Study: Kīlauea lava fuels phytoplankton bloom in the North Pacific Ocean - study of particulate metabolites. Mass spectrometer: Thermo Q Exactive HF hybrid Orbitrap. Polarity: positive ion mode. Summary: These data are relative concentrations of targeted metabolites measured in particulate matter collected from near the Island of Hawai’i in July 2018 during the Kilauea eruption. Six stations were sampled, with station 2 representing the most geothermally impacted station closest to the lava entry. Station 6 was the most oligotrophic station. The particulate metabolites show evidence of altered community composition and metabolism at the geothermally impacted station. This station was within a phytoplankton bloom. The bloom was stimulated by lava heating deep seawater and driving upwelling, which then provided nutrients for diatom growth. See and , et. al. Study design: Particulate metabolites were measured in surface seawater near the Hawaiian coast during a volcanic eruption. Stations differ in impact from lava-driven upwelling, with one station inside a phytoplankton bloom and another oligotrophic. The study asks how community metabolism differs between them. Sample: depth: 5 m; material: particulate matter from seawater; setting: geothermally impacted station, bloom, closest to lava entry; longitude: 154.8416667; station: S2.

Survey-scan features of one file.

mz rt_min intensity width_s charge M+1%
141.0511 0.52 5.3e5 2 - -
164.0671 0.52 5.0e5 2 - -
136.0618 0.52 3.0e5 2 - -
111.9848 0.53 4.2e5 3 - -
146.9613 0.53 3.5e5 3 - -
137.9875 0.53 3.2e5 3 - -
90.9482 0.53 2.6e5 3 - -
109.0764 0.53 1.7e5 4 - -
126.9556 0.53 1.6e5 3 - -
103.9560 0.53 1.5e5 3 - -
96.9614 0.53 1.4e5 3 - -
354.0332 0.53 1.4e5 3 - -
135.9454 0.53 1.4e5 1 - -
112.0873 0.53 1.3e5 2 - -
128.9713 0.53 1.1e5 2 - -
184.9610 0.53 9.7e4 3 - -
148.9326 0.53 7.4e4 2 - -
125.9612 0.53 7.1e4 3 - -
129.9514 0.53 7.0e4 3 - -
293.8550 0.53 6.7e4 2 - -
151.0979 0.53 6.5e4 3 - -
108.5179 0.53 6.0e4 3 - -
200.9884 0.53 5.7e4 3 - -
105.9542 0.53 4.9e4 3 - -
293.9995 0.53 4.8e4 3 - -
129.9346 0.53 4.5e4 2 - -
162.9981 0.53 4.5e4 3 - -
183.9857 0.53 4.5e4 3 - -
104.0090 0.53 3.7e4 2 - -
114.9718 0.53 4.6e5 3 - -
189.9591 0.53 4.0e5 3 - -
150.0142 0.53 3.5e5 3 - -
122.0195 0.53 3.4e5 3 - -
165.9830 0.53 3.0e5 4 - -
227.9828 0.53 2.8e5 3 - -
121.9664 0.53 2.7e5 3 - -
166.9431 0.53 1.5e5 3 - -
178.1227 0.53 1.4e5 3 - -
123.9646 0.53 1.3e5 3 - -
196.0480 0.53 1.3e5 3 - -
191.9561 0.53 1.2e5 3 - -
200.9913 0.53 1.2e5 3 - -
139.9822 0.53 8.9e4 3 - -
127.9669 0.53 8.7e4 3 - -
217.9539 0.53 8.0e4 3 - -
222.1126 0.53 7.7e4 3 - -
145.9855 0.53 7.2e4 3 - -
207.9251 0.53 6.7e4 3 - -
98.9846 0.53 6.7e4 3 - -
255.0111 0.53 6.3e4 3 - -
174.9766 0.53 6.2e4 3 - -
144.0236 0.53 5.5e4 3 - -
229.0032 0.53 5.4e4 3 - -
186.9927 0.53 4.5e4 2 - -
99.0921 0.53 4.3e4 3 - -
97.0289 0.54 2.8e5 4 - -
189.9798 0.54 6.8e4 3 - -
217.9984 0.54 3.8e4 3 - -
110.5190 0.54 6.4e4 3 - -
97.0653 0.55 4.2e5 4 - -
233.9668 0.55 4.3e4 3 - -
156.9841 0.55 3.5e5 3 - -
173.0302 0.55 2.7e5 3 - -
133.9681 0.55 1.3e5 3 - -
174.9946 0.55 9.5e4 3 - -
231.0190 0.55 5.4e4 3 - -
151.0753 0.55 4.6e4 1 - -
193.0384 0.55 4.4e4 2 - -
108.0448 0.56 5.1e5 4 - -
96.0030 0.56 3.1e5 3 - -
231.1162 0.56 2.1e5 3 - -
100.1125 0.56 2.0e5 3 - -
139.0754 0.56 2.0e5 3 - -
213.9830 0.56 1.9e5 3 - -
157.1224 0.56 1.7e5 3 - -
155.9936 0.56 1.6e5 3 - -
135.0805 0.56 1.1e5 4 - -
198.0106 0.56 1.0e5 3 - -
216.0543 0.56 1.0e5 3 - -
339.0688 0.56 8.4e4 3 - -
137.0962 0.56 6.7e4 3 - -
215.9799 0.56 6.4e4 3 - -
114.0553 0.56 6.1e4 3 - -
111.5411 0.56 5.7e4 3 - -
168.9606 0.56 5.6e4 2 - -
104.0710 0.56 5.6e4 3 - -
133.0649 0.56 5.5e4 4 - -
155.0703 0.56 5.1e4 2 - -
167.1430 0.56 4.5e4 2 - -
106.0655 0.56 3.9e4 2 - -
165.0911 0.56 3.8e4 4 - -
102.0918 0.57 8.5e5 6 - -
129.0912 0.57 8.2e5 4 - -
115.0756 0.57 8.0e5 4 1 6
101.0601 0.57 6.7e5 4 1 6
113.0600 0.57 4.8e5 4 - -
143.1067 0.57 4.5e5 3 - -
94.0656 0.57 4.4e5 3 - -
111.0808 0.57 4.1e5 3 1 7
95.0190 0.57 4.0e5 3 - -
127.0755 0.57 3.7e5 3 - -
139.1118 0.57 3.4e5 3 1 10
114.0917 0.57 3.4e5 4 - -
136.0216 0.57 3.1e5 3 - -
113.0964 0.57 2.8e5 3 - -
91.0548 0.57 2.7e5 3 - -
260.9538 0.57 2.2e5 3 - -
99.0445 0.57 2.1e5 3 - -
125.0599 0.57 1.9e5 3 - -
210.0584 0.57 1.8e5 3 - -
111.0444 0.57 1.6e5 3 - -
127.1119 0.57 1.4e5 3 - -
171.1380 0.57 1.4e5 3 - -
116.0709 0.57 1.4e5 3 - -
116.1073 0.57 1.2e5 3 - -
155.1067 0.57 1.1e5 3 - -
109.0652 0.57 1.1e5 3 - -
226.0532 0.57 9.5e4 3 - -
122.0370 0.57 6.1e4 2 - -
105.0703 0.57 5.0e4 2 - -
169.0859 0.57 4.8e4 2 - -
122.0966 0.57 4.4e4 3 - -
128.1072 0.57 4.0e4 1 - -
102.0135 0.57 6.0e5 4 - -
176.0134 0.57 5.4e5 3 - -
125.0963 0.57 4.0e5 3 - -
171.0345 0.57 3.7e5 2 - -
199.0295 0.57 3.6e5 2 - -
95.0860 0.57 2.9e5 3 - -
153.0910 0.57 1.6e5 3 - -
177.0546 0.57 1.5e5 3 - -
153.1274 0.57 1.3e5 3 - -
137.0598 0.57 1.1e5 4 - -
223.0966 0.57 9.9e4 2 - -
161.0143 0.58 7.8e5 1 - -
188.0618 0.59 8.5e5 3 - -
208.0394 0.59 8.5e5 2 - -
224.9899 0.59 8.3e5 1 - -
323.0912 0.59 7.9e5 1 - -
159.0503 0.59 6.7e5 1 - -
188.9864 0.59 6.3e5 1 - -
129.9794 0.59 6.2e5 1 - -
185.0235 0.59 6.0e5 1 - -
261.4612 0.59 8.3e5 1 - -
359.4427 0.59 7.9e5 3 - -
265.9667 0.59 7.7e5 4 - -
92.5228 0.59 7.6e5 2 - -
206.4681 0.59 7.4e5 1 - -
97.0452 0.59 7.4e5 2 - -
104.9082 0.59 6.3e5 2 - -
311.2848 0.59 6.0e5 2 - -
274.4601 0.60 8.7e5 1 - -
181.0716 0.60 8.1e5 2 - -
153.0099 0.60 6.6e5 2 - -
321.9362 0.60 6.5e5 3 - -
333.4299 0.60 5.8e5 2 - -
120.9758 0.60 8.9e5 2 - -
173.9902 0.60 8.3e5 2 - -
121.9923 0.60 8.0e5 3 - -
178.0150 0.60 7.5e5 3 - -
308.4299 0.60 7.3e5 2 - -
139.4866 0.60 7.1e5 3 - -
140.5337 0.60 6.9e5 2 - -
396.9013 0.60 5.8e5 2 - -
279.9596 0.61 9.0e5 3 - -
458.8655 0.61 9.0e5 2 - -
114.4977 0.61 8.9e5 3 - -
105.4925 0.61 8.9e5 2 - -
367.9237 0.61 8.7e5 2 - -
306.9384 0.61 8.5e5 1 - -
231.9745 0.61 8.0e5 2 - -
103.5508 0.61 7.6e5 2 - -
412.5620 0.61 7.5e5 2 - -
300.4411 0.61 7.4e5 2 - -
216.9718 0.61 7.3e5 2 - -
148.9904 0.61 6.9e5 2 - -
122.6890 0.61 6.5e5 2 - -
327.9762 0.61 6.4e5 4 - -
229.9459 0.61 6.3e5 2 - -
123.3936 0.61 6.1e5 2 - -
212.4778 0.61 5.3e5 2 - -
212.9521 0.61 9.0e5 2 - -
472.8653 0.61 8.9e5 2 - -
326.9458 0.61 8.9e5 2 - -
181.9788 0.61 8.5e5 3 - -
270.9545 0.61 8.1e5 1 - -
217.4700 0.61 8.1e5 3 - -
378.2422 0.61 7.8e5 1 - -
298.9497 0.61 7.8e5 2 - -
173.4970 0.61 7.6e5 2 - -
263.9337 0.61 7.5e5 4 - -
453.2070 0.61 7.4e5 1 - -
483.3744 0.61 7.3e5 2 - -
315.9755 0.61 6.7e5 2 - -
102.5328 0.61 6.6e5 2 - -
434.8831 0.61 6.3e5 2 - -
433.8843 0.61 6.1e5 2 - -
463.8590 0.61 5.8e5 2 - -
338.9117 0.62 9.0e5 2 - -
330.9229 0.62 8.8e5 2 - -
177.9478 0.62 8.8e5 3 - -
292.4173 0.62 8.8e5 2 - -
302.4391 0.62 8.7e5 2 - -
171.5093 0.62 8.3e5 2 - -
394.4111 0.62 7.8e5 2 - -
241.4542 0.62 7.8e5 2 - -
196.0388 0.62 7.3e5 3 - -
499.3518 0.62 7.1e5 1 - -
351.9114 0.62 6.9e5 2 - -
260.9878 0.62 5.8e5 2 - -
371.4264 0.62 8.8e5 2 - -
246.9885 0.62 8.4e5 2 - -
238.9648 0.62 7.9e5 2 - -
155.9802 0.62 7.5e5 2 - -
231.9924 0.62 6.8e5 2 - -
243.5005 0.62 6.0e5 1 - -
191.5208 0.63 8.3e5 2 - -
201.9632 0.63 6.1e5 1 - -
186.0277 0.64 8.3e5 1 - -
156.9841 0.64 8.3e5 1 - -
174.8706 0.65 8.8e5 1 - -
217.8942 0.65 8.7e5 1 - -
215.8972 0.65 7.7e5 1 - -
236.8234 0.65 6.4e5 1 - -
194.8783 0.65 4.9e5 1 - -
192.8812 0.65 4.7e5 1 - -
366.7212 0.68 7.9e5 3 - -
119.9877 0.68 7.6e5 2 - -
99.9802 0.68 6.2e5 1 - -
762.4448 0.68 5.3e5 1 - -
655.5278 0.68 5.2e5 1 - -
760.4475 0.68 5.1e5 1 - -
368.7158 0.68 4.7e5 1 - -
653.5308 0.68 4.1e5 1 - -
728.4771 0.68 4.0e5 1 - -
740.4562 0.68 4.0e5 1 - -
214.9424 0.68 3.7e5 1 - -
163.0115 0.68 2.8e5 1 - -
472.6519 0.69 9.0e5 2 - -
424.6791 0.69 8.9e5 2 - -
484.6347 0.69 8.8e5 2 - -
390.7197 0.69 8.7e5 1 - -
306.7655 0.69 8.5e5 2 - -
624.5413 0.69 8.5e5 2 - -
698.4949 0.69 8.4e5 1 - -
482.6376 0.69 8.3e5 2 - -
426.6760 0.69 8.2e5 2 - -
544.5896 0.69 8.2e5 2 - -
786.4358 0.69 8.1e5 1 - -
522.6223 0.69 8.1e5 1 - -
414.6932 0.69 8.1e5 2 - -
562.5887 0.69 8.0e5 1 - -
566.5829 0.69 8.0e5 2 - -
640.5369 0.69 7.9e5 2 - -
602.5753 0.69 7.9e5 2 - -
540.5954 0.69 7.8e5 2 - -
444.6734 0.69 7.8e5 1 - -
190.8480 0.69 7.7e5 2 - -
682.4992 0.69 7.7e5 1 - -
310.7599 0.69 7.7e5 2 - -
112.8960 0.69 7.5e5 2 - -
620.5462 0.69 7.4e5 1 - -
612.5602 0.69 7.3e5 1 - -
250.8396 0.69 7.2e5 2 - -
178.8647 0.69 7.2e5 3 - -
798.4155 0.69 7.1e5 1 - -
219.8912 0.69 7.1e5 2 - -
600.5509 0.69 7.0e5 1 - -
778.4482 0.69 7.0e5 2 - -
718.4645 0.69 7.0e5 1 - -
660.5064 0.69 7.0e5 1 - -
356.7347 0.69 6.9e5 1 - -
183.0337 0.69 6.7e5 3 - -
192.8451 0.69 6.7e5 2 - -
486.6316 0.69 6.5e5 1 - -
706.4829 0.69 6.5e5 1 - -
828.4352 0.69 6.4e5 1 - -
680.5016 0.69 6.4e5 1 - -
334.7472 0.69 6.2e5 1 - -
173.9160 0.69 6.2e5 2 - -
252.8006 0.69 6.2e5 2 - -
291.8301 0.69 6.2e5 2 - -
233.8715 0.69 6.1e5 1 - -
716.4678 0.69 6.1e5 1 - -
658.5092 0.69 6.0e5 1 - -
840.4001 0.69 6.0e5 1 - -
602.5478 0.69 5.9e5 1 - -
231.8746 0.69 5.9e5 6 - -
720.4895 0.69 5.8e5 1 - -
532.6074 0.69 5.8e5 1 - -
720.4620 0.69 5.7e5 1 - -
800.4126 0.69 5.6e5 1 - -
238.8203 0.69 5.5e5 2 - -
364.7241 0.69 5.4e5 1 - -
796.4176 0.69 5.4e5 2 - -
393.7154 0.69 5.3e5 1 - -
308.7584 0.69 5.2e5 1 - -
830.4317 0.69 5.1e5 1 - -
670.5192 0.69 5.1e5 1 - -
416.6880 0.69 5.0e5 1 - -
502.6330 0.69 5.0e5 1 - -
175.9130 0.69 4.9e5 1 - -
289.8331 0.69 4.9e5 1 - -
137.9981 0.69 4.9e5 2 - -
422.6814 0.69 4.7e5 1 - -
474.6478 0.69 4.7e5 1 - -
510.6210 0.69 4.6e5 1 - -
878.3613 0.69 4.6e5 1 - -
626.5380 0.69 4.6e5 1 - -
399.7062 0.69 4.6e5 1 - -
648.5242 0.69 4.5e5 1 - -
598.5540 0.69 4.5e5 1 - -
276.7888 0.69 4.5e5 1 - -
590.5655 0.69 4.5e5 1 - -
788.4325 0.69 4.3e5 1 - -
396.7362 0.69 4.3e5 2 - -
250.8001 0.69 4.2e5 1 - -
765.5101 0.69 3.9e5 1 - -
279.8469 0.69 3.9e5 1 - -
328.7488 0.69 3.8e5 1 - -
842.3950 0.69 3.7e5 1 - -
838.4040 0.69 3.7e5 1 - -
480.6401 0.69 3.6e5 1 - -
662.5045 0.69 3.6e5 1 - -
818.4064 0.69 3.5e5 1 - -
202.9593 0.69 3.5e5 1 - -
820.4029 0.69 3.4e5 1 - -
650.5210 0.69 3.2e5 1 - -
185.0233 0.69 3.1e5 1 - -
298.7765 0.69 2.9e5 1 - -
652.5624 0.69 8.8e5 2 - -
712.5180 0.69 8.5e5 2 - -
654.5596 0.69 7.9e5 2 - -
790.4740 0.69 7.7e5 1 - -
650.5654 0.69 7.5e5 1 - -
710.5209 0.69 7.3e5 2 - -
320.7703 0.69 6.5e5 1 - -
532.6511 0.69 5.7e5 3 - -
358.7289 0.69 5.5e5 1 - -
225.9258 0.69 5.5e5 3 - -
598.5979 0.69 5.5e5 3 - -
175.1189 0.69 5.4e5 2 - -
300.7703 0.69 5.4e5 1 - -
656.5566 0.69 5.1e5 2 - -
494.6623 0.69 5.0e5 3 - -
202.8561 0.69 4.9e5 2 - -
98.9202 0.69 4.5e5 2 - -
227.9229 0.69 4.3e5 4 - -
482.6808 0.69 4.2e5 2 - -
154.8803 0.69 3.4e5 2 - -
672.5599 0.70 9.0e5 2 - -
200.8768 0.70 8.9e5 3 - -
400.7377 0.70 8.5e5 2 - -
396.7436 0.70 8.4e5 2 - -
602.6358 0.70 8.2e5 2 - -
458.6965 0.70 8.0e5 2 - -
241.9994 0.70 7.8e5 3 - -
620.5922 0.70 7.8e5 2 - -
792.4708 0.70 7.4e5 2 - -
734.5123 0.70 7.4e5 2 - -
183.9448 0.70 7.0e5 5 - -
306.8078 0.70 6.8e5 2 - -
516.6562 0.70 6.7e5 2 - -
660.5946 0.70 6.6e5 2 - -
318.7917 0.70 6.6e5 4 - -
730.5185 0.70 6.3e5 1 - -
678.5507 0.70 6.0e5 1 - -
504.6752 0.70 6.0e5 2 - -
540.6396 0.70 5.9e5 2 - -
562.6341 0.70 5.9e5 2 - -
720.5497 0.70 5.7e5 2 - -
612.6040 0.70 5.4e5 2 - -
202.8739 0.70 5.2e5 4 - -
446.7164 0.70 4.9e5 2 - -
552.6208 0.70 4.8e5 2 - -
169.9644 0.70 4.5e5 3 - -
260.8325 0.70 4.4e5 3 - -
378.7471 0.70 4.3e5 3 - -
348.8067 0.70 4.0e5 6 - -
406.7653 0.70 3.7e5 6 - -
320.7888 0.70 3.0e5 3 - -
185.9778 0.70 3.0e5 2 - -
288.8508 0.70 3.0e5 7 - -
167.9672 0.70 9.0e5 5 - -
328.8202 0.70 8.9e5 2 - -
742.5443 0.70 8.7e5 2 - -
338.7850 0.70 8.6e5 2 - -
628.6243 0.70 8.5e5 2 - -
484.7213 0.70 8.2e5 2 - -
612.6647 0.70 8.1e5 2 - -
686.5826 0.70 7.7e5 2 - -
342.7792 0.70 7.7e5 2 - -
548.6714 0.70 7.3e5 2 - -
444.7368 0.70 7.0e5 2 - -
662.5913 0.70 6.9e5 2 - -
466.7285 0.70 6.9e5 1 - -
514.6586 0.70 6.6e5 2 - -
752.5729 0.70 6.6e5 2 - -
744.5408 0.70 6.5e5 2 - -
606.6299 0.70 6.3e5 3 - -
